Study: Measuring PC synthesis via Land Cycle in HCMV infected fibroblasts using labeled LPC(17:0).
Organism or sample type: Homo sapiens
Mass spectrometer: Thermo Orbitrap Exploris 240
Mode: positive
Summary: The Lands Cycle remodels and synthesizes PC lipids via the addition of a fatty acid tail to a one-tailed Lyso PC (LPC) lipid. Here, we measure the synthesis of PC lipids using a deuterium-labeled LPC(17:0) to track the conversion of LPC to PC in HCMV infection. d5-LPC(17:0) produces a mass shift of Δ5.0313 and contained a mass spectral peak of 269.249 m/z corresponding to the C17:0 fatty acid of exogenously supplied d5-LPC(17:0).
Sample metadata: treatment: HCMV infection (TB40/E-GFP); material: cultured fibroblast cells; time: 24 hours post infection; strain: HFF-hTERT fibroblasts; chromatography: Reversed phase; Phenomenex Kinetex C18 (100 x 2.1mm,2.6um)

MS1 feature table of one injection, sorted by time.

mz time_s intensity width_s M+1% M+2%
500.4058 354 7.8e4 4 - -
1372.7959 354 7.7e4 4 - -
594.1608 354 1.6e5 4 - -
732.5479 354 6.7e4 3 45 -
422.3263 355 9.7e4 4 - -
326.3418 355 8.3e4 4 - -
436.3424 355 7.5e4 6 - -
481.2539 355 7.2e4 5 - -
464.3733 355 9.9e5 4 28 -
435.3218 355 6.7e5 4 34 -
1169.7144 355 5.1e5 5 68 25
261.1485 355 4.1e5 4 13 -
429.2402 355 3.4e5 6 33 -
490.3891 355 3.2e5 4 25 -
1191.6974 355 2.8e5 4 72 24
746.5332 355 2.5e5 21 56 -
266.2842 355 1.6e5 13 - -
750.6005 355 1.1e5 6 65 -
778.5588 355 9.3e4 11 42 -
529.4265 355 8.1e4 6 - -
443.2897 355 7.3e4 6 - -
340.3211 355 7.2e4 4 - -
800.5429 355 6.7e4 8 - -
630.4489 355 6.6e4 6 - -
783.5742 356 3.6e5 4 40 -
388.3423 356 2.4e5 4 37 -
722.5327 356 1.2e5 9 52 -
538.3867 356 7.8e4 4 - -
552.4832 356 7.3e4 5 - -
543.2243 356 7.2e4 4 - -
1213.6778 356 7.0e4 4 - -
737.6249 356 6.5e4 6 - -
700.8855 357 2.3e5 3 80 -
462.2008 357 2.1e5 4 - -
778.6185 357 1.3e5 4 - -
444.4046 357 1.0e5 5 - -
613.1823 357 8.3e4 14 - -
537.1657 357 8.3e4 22 - -
538.1628 357 7.4e4 8 - -
770.5324 357 6.9e4 24 - -
467.3728 357 6.6e4 6 - -
259.1903 357 6.8e5 4 15 -
1356.7994 357 5.8e5 4 70 24
458.4203 357 4.3e5 5 25 -
1378.7807 357 4.1e5 4 85 34
1373.8255 357 2.8e5 4 82 29
430.3891 357 2.8e5 4 24 -
720.5173 357 2.6e5 7 45 -
711.8762 357 1.8e5 3 59 -
241.1798 357 1.3e5 5 - -
418.3682 357 1.3e5 4 - -
777.2331 357 1.1e5 6 - -
424.3267 357 9.4e4 4 - -
401.3415 358 7.0e5 6 33 -
393.2982 358 5.4e5 4 34 -
508.1882 358 2.9e5 4 40 16
383.3310 358 2.3e5 5 35 -
757.5956 358 2.0e5 4 50 -
423.3231 358 1.9e5 5 - -
414.4306 358 8.4e4 4 - -
345.3363 359 5.3e5 4 27 -
762.5643 359 4.9e5 8 55 -
502.4615 359 1.4e5 4 49 -
776.2322 359 1.3e5 5 - -
237.0794 359 1.2e5 4 - -
259.1692 359 1.0e5 6 - -
532.4025 359 9.9e4 3 - -
814.6038 359 9.8e4 6 - -
399.3256 359 9.4e4 4 - -
411.2379 359 8.5e4 4 - -
1063.7979 359 8.5e4 3 - -
752.5439 359 8.4e4 7 - -
716.5305 359 7.7e4 3 - -
362.3628 359 7.4e4 3 - -
580.4336 359 7.3e4 8 - -
796.5465 359 7.1e4 14 - -
571.3968 359 3.9e5 5 51 14
691.4755 359 2.7e5 4 48 -
369.3515 359 2.0e5 4 30 -
795.6666 359 2.0e5 6 40 -
566.4416 359 1.5e5 4 40 -
770.6143 359 1.1e5 3 - -
734.5329 359 1.1e5 20 - -
717.4714 359 9.5e4 3 - -
360.2898 359 9.3e4 4 - -
564.4020 359 8.5e4 5 - -
540.9157 359 8.2e4 4 - -
760.6090 359 8.1e4 4 - -
686.5203 359 8.0e4 4 - -
778.2310 359 6.7e4 4 - -
1197.6837 360 4.4e5 5 77 36
599.3460 360 2.3e5 4 54 -
350.3418 360 2.2e5 4 32 -
1176.2030 360 1.2e5 3 - -
1219.7111 360 7.5e4 4 - -
596.3371 360 6.7e4 5 95 -
1201.6992 361 1.6e5 4 57 -
607.3283 361 1.1e5 3 71 -
1170.7479 361 8.5e4 3 - -
700.5728 361 7.1e4 5 - -
1259.6547 361 6.8e4 4 - -
510.3894 361 8.5e4 4 95 -
610.3369 361 7.6e4 6 68 -
853.7088 362 3.1e5 4 57 -
540.4258 362 2.6e5 4 29 -
773.5520 362 1.1e5 9 - -
1019.7724 362 1.1e5 3 - -
752.5142 362 9.6e4 4 - -
647.5121 362 9.1e4 6 - -
429.0887 362 1.3e5 6 40 33
319.2631 362 9.1e4 4 - -
996.6461 363 1.4e5 5 54 -
967.6327 363 1.3e5 6 88 -
717.4916 363 1.2e5 5 - -
393.3340 363 1.1e5 4 - -
387.3472 363 9.8e4 3 - -
1018.6275 363 7.7e4 4 - -
409.3289 364 1.9e5 4 - -
962.6773 364 1.8e5 4 75 -
772.5488 364 1.8e5 23 - -
369.3361 364 1.0e5 4 - -
431.2900 364 8.4e4 4 - -
478.1415 364 7.1e4 9 - -
321.3152 364 9.6e5 4 22 -
614.5354 364 4.7e5 11 - -
606.4494 364 3.4e5 8 30 -
425.4465 364 3.1e5 4 34 -
911.7506 364 3.0e5 6 84 -
397.4152 364 2.9e5 4 24 -
884.5433 364 2.8e5 6 52 -
383.2834 364 2.7e5 5 27 -
489.3129 364 2.5e5 16 41 -
429.3726 364 2.1e5 4 - -
975.7451 364 2.1e5 3 64 -
760.5488 364 2.1e5 15 39 -
391.2134 364 2.1e5 5 - -
323.2257 364 1.9e5 5 - -
329.2427 364 1.6e5 5 - -
405.2999 364 1.4e5 10 - -
697.6581 364 1.3e5 3 - -
593.5978 364 1.3e5 3 - -
781.6111 364 1.2e5 9 - -
590.4329 364 1.1e5 8 - -
629.4791 364 1.0e5 4 - -
616.4629 364 1.0e5 7 - -
621.6292 364 1.0e5 3 - -
708.4898 364 9.9e4 4 44 -
836.5435 364 9.6e4 4 - -
576.4174 364 9.2e4 2 - -
572.4367 364 8.8e4 17 - -
465.3554 364 8.7e4 9 - -
240.2322 364 8.2e4 4 - -
407.3133 364 8.0e4 5 - -
397.2302 364 7.6e4 5 - -
527.1880 364 7.5e4 7 - -
732.5174 364 7.5e4 19 - -
226.2166 364 7.4e4 4 - -
737.5517 364 7.1e4 11 - -
471.2142 364 6.9e4 54 - -
498.3996 364 6.9e4 6 - -
296.2947 364 6.8e4 9 - -
212.2009 364 6.8e4 7 - -
624.4197 364 6.6e4 5 - -
303.3046 365 3.8e5 4 29 -
1178.7200 365 2.1e5 4 - -
423.2138 365 2.0e5 55 24 -
254.2842 365 1.7e5 10 24 -
607.4970 365 1.5e5 3 44 -
488.3764 365 1.4e5 3 45 -
889.4993 365 1.2e5 8 57 -
697.4671 365 1.1e5 4 - -
341.2362 365 1.1e5 5 - -
278.2454 365 1.0e5 7 - -
878.7807 365 1.0e5 5 - -
792.5746 365 9.7e4 7 - -
630.4804 365 9.4e4 3 - -
268.2635 365 8.6e4 4 - -
1156.7383 366 3.0e5 4 37 -
385.3467 366 1.2e5 6 - -
367.3360 366 1.1e5 6 - -
743.4847 366 9.0e4 6 - -
688.1993 366 8.4e4 7 - -
818.5899 366 8.1e4 20 - -
756.5161 366 7.1e4 6 - -
777.5832 366 3.1e5 12 32 -
523.2994 366 1.5e5 5 41 -
459.2006 366 1.5e5 7 - -
650.4759 366 1.4e5 8 50 -
282.2791 366 1.1e5 5 - -
674.5309 366 1.0e5 5 - -
829.4989 366 7.2e4 5 - -
425.3391 367 1.7e5 6 42 -
790.5951 367 2.0e5 15 71 -
541.4466 367 1.5e5 6 35 -
628.5511 368 7.5e5 8 40 10
776.5800 368 6.3e5 11 - -
600.5197 368 5.7e5 8 42 -
931.7191 368 3.3e5 3 44 18
719.5699 368 2.0e5 6 51 -
579.4023 368 1.8e5 6 37 -
